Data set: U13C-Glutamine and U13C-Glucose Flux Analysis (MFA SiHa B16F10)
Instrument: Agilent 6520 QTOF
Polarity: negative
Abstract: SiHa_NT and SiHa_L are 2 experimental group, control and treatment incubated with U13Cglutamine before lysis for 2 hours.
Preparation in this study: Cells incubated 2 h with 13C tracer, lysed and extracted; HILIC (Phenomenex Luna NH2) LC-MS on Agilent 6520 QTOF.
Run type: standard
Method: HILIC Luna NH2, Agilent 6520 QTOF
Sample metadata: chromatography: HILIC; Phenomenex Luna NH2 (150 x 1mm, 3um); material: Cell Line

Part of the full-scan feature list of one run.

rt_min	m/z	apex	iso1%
17.75	354.864	1.5e3	-
17.75	353.147	1.0e3	-
17.75	446.258	1.0e3	-
17.78	270.947	1.6e3	-
17.78	155.063	1.1e3	-
17.80	459.308	1.4e3	-
17.81	363.206	1.0e3	-
17.85	239.879	1.3e3	-
17.85	457.838	1.0e3	-
17.85	175.169	9.6e2	-
17.86	289.064	1.8e3	-
17.86	350.869	1.8e3	-
17.86	273.888	1.3e3	-
17.86	192.917	1.3e3	-
17.86	437.973	1.2e3	-
17.86	390.869	1.1e3	-
17.86	705.998	1.0e3	-
17.88	345.019	1.8e3	-
17.88	477.289	1.3e3	-
17.88	447.277	1.2e3	-
17.90	384.038	2.1e3	-
17.90	116.966	1.5e3	-
17.90	340.987	1.2e3	-
17.90	252.927	1.2e3	-
17.90	434.975	1.0e3	-
17.93	437.977	1.3e3	-
17.93	202.061	1.2e3	-
17.93	552.812	1.1e3	-
17.93	225.050	1.1e3	-
17.93	318.880	1.0e3	-
17.95	448.266	1.5e3	-
17.95	363.211	1.0e3	-
17.96	270.942	1.8e3	-
17.96	233.055	1.5e3	-
17.96	340.980	1.3e3	-
17.96	476.299	1.1e3	-
17.98	414.874	2.2e3	-
17.98	214.919	1.9e3	-
17.98	364.060	1.3e3	-
17.98	239.877	1.2e3	-
17.98	209.074	1.2e3	-
17.98	491.299	1.1e3	-
17.98	356.997	1.1e3	-
18.00	438.976	1.3e3	-
18.00	235.116	1.1e3	-
18.01	177.041	2.5e3	-
18.01	414.870	1.9e3	-
18.01	291.110	1.7e3	-
18.01	518.008	1.3e3	-
18.01	247.051	1.1e3	-
18.03	390.969	1.7e3	-
18.05	413.830	1.5e3	-
18.05	277.127	1.4e3	-
18.05	210.935	1.4e3	-
18.05	420.239	1.3e3	-
18.05	430.252	1.0e3	-
18.06	236.877	1.3e3	-
18.08	248.981	1.3e3	-
18.08	250.083	9.9e2	-
18.10	519.328	1.2e3	-
18.10	432.836	1.2e3	-
18.10	275.886	1.0e3	-
18.11	270.946	1.8e3	-
18.11	473.850	1.7e3	-
18.11	256.965	1.3e3	-
18.13	289.068	1.8e3	-
18.16	273.014	1.2e3	-
18.18	364.896	1.2e3	-
18.18	353.144	1.0e3	-
18.18	356.993	1.0e3	-
18.20	353.865	1.8e3	-
18.20	433.269	1.2e3	-
18.20	418.245	1.2e3	-
18.21	461.297	1.3e3	-
18.23	363.207	1.1e3	-
18.23	210.979	1.0e3	-
18.23	362.187	1.0e3	-
18.25	291.107	1.6e3	-
18.25	232.070	9.8e2	-
18.26	475.304	2.1e3	-
18.26	256.967	1.8e3	-
18.26	247.058	1.4e3	-
18.26	356.998	1.1e3	-
18.28	175.169	1.1e3	-
18.30	340.986	1.4e3	-
18.30	225.048	1.4e3	-
18.30	189.046	1.4e3	-
18.30	433.277	1.3e3	-
18.30	519.333	1.2e3	-
18.30	217.107	1.1e3	-
18.30	366.894	1.0e3	-
18.30	515.953	9.9e2	-
18.30	332.992	9.7e2	-
18.30	296.084	9.6e2	-
18.31	607.383	1.4e3	-
18.31	316.936	1.0e3	-
18.31	623.374	9.6e2	-
18.33	431.841	1.5e3	-
18.33	304.173	1.4e3	-
18.33	254.029	1.0e3	-
